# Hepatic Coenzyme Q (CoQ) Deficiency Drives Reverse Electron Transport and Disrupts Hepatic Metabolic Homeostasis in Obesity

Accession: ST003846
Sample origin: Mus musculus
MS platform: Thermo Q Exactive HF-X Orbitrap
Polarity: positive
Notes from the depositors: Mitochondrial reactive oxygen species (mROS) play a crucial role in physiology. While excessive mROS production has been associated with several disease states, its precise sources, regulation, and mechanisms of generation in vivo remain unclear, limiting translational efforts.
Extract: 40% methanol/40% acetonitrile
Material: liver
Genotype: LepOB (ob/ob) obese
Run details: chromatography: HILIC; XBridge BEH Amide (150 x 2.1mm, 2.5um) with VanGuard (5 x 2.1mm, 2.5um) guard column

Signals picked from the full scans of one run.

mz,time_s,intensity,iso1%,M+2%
297.991,758,1.6e4,-,-
223.116,758,1.5e4,-,-
102.969,759,2.2e4,-,-
392.907,759,1.7e4,-,-
159.008,759,1.6e4,-,-
138.055,759,1.5e4,-,-
386.890,761,2.4e4,-,-
280.926,761,1.6e4,-,-
195.018,761,1.6e4,-,-
426.883,761,1.6e4,-,-
189.135,762,7.9e4,-,-
302.974,762,5.9e4,-,-
255.981,762,2.1e4,-,-
196.145,762,1.8e4,-,-
286.943,764,4.7e4,-,-
176.983,764,1.6e4,-,-
298.187,765,2.0e4,-,-
302.869,765,1.7e4,-,-
244.932,766,1.0e5,-,-
310.904,766,5.7e4,-,-
296.957,766,2.8e4,-,-
172.944,766,2.4e4,-,-
338.968,766,2.3e4,-,-
174.124,766,1.8e4,-,-
378.960,766,1.8e4,-,-
155.079,768,8.3e4,-,-
70.066,769,4.7e4,-,-
157.074,769,2.6e4,-,-
93.045,769,1.8e4,-,-
268.893,771,7.1e4,-,-
144.951,771,3.9e4,-,-
344.985,771,2.6e4,-,-
236.897,771,1.8e4,-,-
182.081,771,1.6e4,-,-
188.140,772,6.1e4,-,-
170.093,772,5.7e4,-,-
95.061,772,2.5e4,-,-
228.196,772,2.0e4,-,-
120.983,772,1.9e4,-,-
241.100,772,1.7e4,-,-
84.045,772,1.6e4,-,-
170.118,772,1.6e4,-,-
108.056,775,2.2e4,-,-
164.921,776,3.5e4,-,-
115.955,776,2.5e4,-,-
138.055,776,1.9e4,-,-
428.037,778,2.5e4,-,-
111.056,778,2.1e4,-,-
194.103,779,2.0e4,-,-
375.099,779,1.8e4,-,-
177.958,779,1.5e4,-,-
143.118,780,3.4e4,-,-
220.926,780,2.5e4,-,-
130.098,780,2.4e4,-,-
161.129,782,6.5e4,-,-
126.092,782,4.5e4,-,-
176.116,782,2.7e4,-,-
283.045,782,1.5e4,-,-
255.182,782,1.5e4,-,-
260.172,783,2.3e4,-,-
158.093,785,1.9e4,-,-
278.903,785,1.7e4,-,-
242.908,786,1.9e4,-,-
401.174,786,1.6e4,-,-
157.109,786,1.5e4,-,-
178.059,788,6.0e4,-,-
309.166,788,1.9e4,-,-
80.050,788,1.7e4,-,-
322.213,788,1.7e4,-,-
193.132,792,2.6e4,-,-
157.134,792,2.3e4,-,-
253.239,792,1.9e4,-,-
182.118,792,1.6e4,-,-
123.595,793,1.6e5,-,-
247.179,793,7.9e4,-,-
268.163,793,3.5e4,-,-
124.096,793,2.5e4,-,-
229.155,793,2.4e4,-,-
221.111,793,1.6e4,-,-
117.103,795,3.4e4,-,-
343.004,795,1.6e4,-,-
223.116,796,1.6e4,-,-
140.107,796,1.5e4,-,-
112.087,797,1.6e4,-,-
392.907,800,1.7e4,-,-
222.113,802,1.0e5,-,-
188.092,806,1.5e4,-,-
242.973,809,1.7e4,-,-
250.949,809,1.5e4,-,-
156.981,810,3.4e4,-,-
175.985,812,1.6e4,-,-
501.199,812,1.5e4,-,-
316.905,812,1.5e4,-,-
72.082,813,2.3e4,-,-
227.035,813,1.7e4,-,-
144.102,814,1.4e5,-,-
106.066,814,1.7e4,-,-
381.298,816,4.7e4,-,-
144.950,817,2.8e4,-,-
195.074,817,1.7e4,-,-
